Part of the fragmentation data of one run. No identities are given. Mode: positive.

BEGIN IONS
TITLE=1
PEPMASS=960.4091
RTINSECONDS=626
59.063 28
605.548 7
612.888 8
613.888 6
614.902 6
921.292 96
937.275 34
950.818 62
956.358 100
956.779 64
END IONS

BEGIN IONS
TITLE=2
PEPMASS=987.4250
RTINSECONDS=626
88.113 6
921.302 12
937.280 6
950.821 11
956.362 16
956.781 11
959.383 100
960.389 93
960.833 10
987.418 49
END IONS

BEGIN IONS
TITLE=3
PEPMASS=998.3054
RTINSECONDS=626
921.292 10
929.760 14
950.834 9
956.365 12
956.774 8
959.378 100
960.387 82
960.830 8
987.425 62
987.725 17
END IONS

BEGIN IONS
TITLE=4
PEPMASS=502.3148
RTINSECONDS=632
88.114 34
129.055 3
133.100 3
165.090 2
203.178 2
291.228 2
359.204 4
361.273 56
485.346 13
502.310 100
END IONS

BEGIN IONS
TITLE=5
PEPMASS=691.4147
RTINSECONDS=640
301.141 99
337.216 9
369.349 2
370.355 3
413.266 100
691.417 25
END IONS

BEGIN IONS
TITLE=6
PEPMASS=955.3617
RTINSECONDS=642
612.892 3
645.953 2
869.757 8
933.788 100
938.827 4
949.408 13
949.731 6
949.772 13
949.921 3
955.367 12
END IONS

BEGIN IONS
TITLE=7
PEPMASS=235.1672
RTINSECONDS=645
57.071 14
57.078 4
101.057 1
116.985 1
179.105 11
193.094 4
217.087 2
235.171 100
END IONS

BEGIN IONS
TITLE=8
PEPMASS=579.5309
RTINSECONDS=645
235.171 3
301.141 100
302.143 35
302.309 2
516.214 2
516.337 3
579.535 31
END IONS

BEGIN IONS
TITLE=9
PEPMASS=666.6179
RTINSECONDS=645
161.131 1
235.171 2
301.141 100
302.144 17
369.349 23
551.504 2
579.290 9
579.346 2
579.532 31
666.617 7
END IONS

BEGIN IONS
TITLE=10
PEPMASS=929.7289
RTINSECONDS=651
855.800 5
871.771 15
887.748 100
929.732 34
END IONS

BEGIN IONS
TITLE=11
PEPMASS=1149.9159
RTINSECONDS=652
301.141 5
579.535 8
871.773 100
872.789 1
887.755 2
936.895 40
947.756 55
947.927 2
1149.927 37
END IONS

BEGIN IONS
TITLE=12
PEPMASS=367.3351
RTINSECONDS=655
88.114 100
89.117 39
280.096 1
301.142 1
322.312 2
367.340 13
END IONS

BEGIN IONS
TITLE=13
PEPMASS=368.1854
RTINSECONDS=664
87.045 3
88.113 100
89.117 49
90.120 5
101.061 8
161.133 4
225.122 3
243.122 7
243.210 24
351.241 13
END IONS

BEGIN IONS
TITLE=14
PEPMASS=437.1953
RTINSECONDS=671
88.113 1
253.076 3
271.086 4
279.056 1
297.065 9
377.128 12
378.131 1
395.140 15
396.142 1
437.195 100
END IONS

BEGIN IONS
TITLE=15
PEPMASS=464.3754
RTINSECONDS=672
74.098 99
88.113 6
149.022 4
171.140 3
186.160 3
301.140 3
361.020 3
382.310 3
447.120 5
464.376 100
END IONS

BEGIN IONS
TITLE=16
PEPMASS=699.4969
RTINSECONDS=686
120.967 1
253.255 1
279.096 2
366.265 32
447.243 1
579.532 19
601.515 25
699.492 100
END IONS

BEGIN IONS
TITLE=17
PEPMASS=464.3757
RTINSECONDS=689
74.098 78
301.137 5
385.177 8
409.241 4
409.280 54
426.116 6
426.193 5
426.239 7
426.304 100
464.376 80
END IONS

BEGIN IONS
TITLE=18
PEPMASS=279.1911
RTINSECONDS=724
57.073 2
65.041 2
121.029 13
149.024 100
149.823 6
149.916 1
150.008 3
205.086 14
END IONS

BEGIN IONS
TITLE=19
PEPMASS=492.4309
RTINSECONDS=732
60.083 2
102.128 100
149.023 1
391.285 1
475.300 2
478.389 85
END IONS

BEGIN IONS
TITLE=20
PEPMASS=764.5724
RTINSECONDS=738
102.128 6
184.074 6
327.289 2
579.534 100
623.505 61
663.451 2
728.474 2
END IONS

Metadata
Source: Mus musculus
Sex: male
Time: 1 year old
Material: retinal tissue
Method: QTOF positive mode
Title: Metabolomics Workbench ST000681 - GNPS - Retinal tissue knockout to study efflux of cholesterol (AGCA1/G1 double KO - TY and LysM cre)
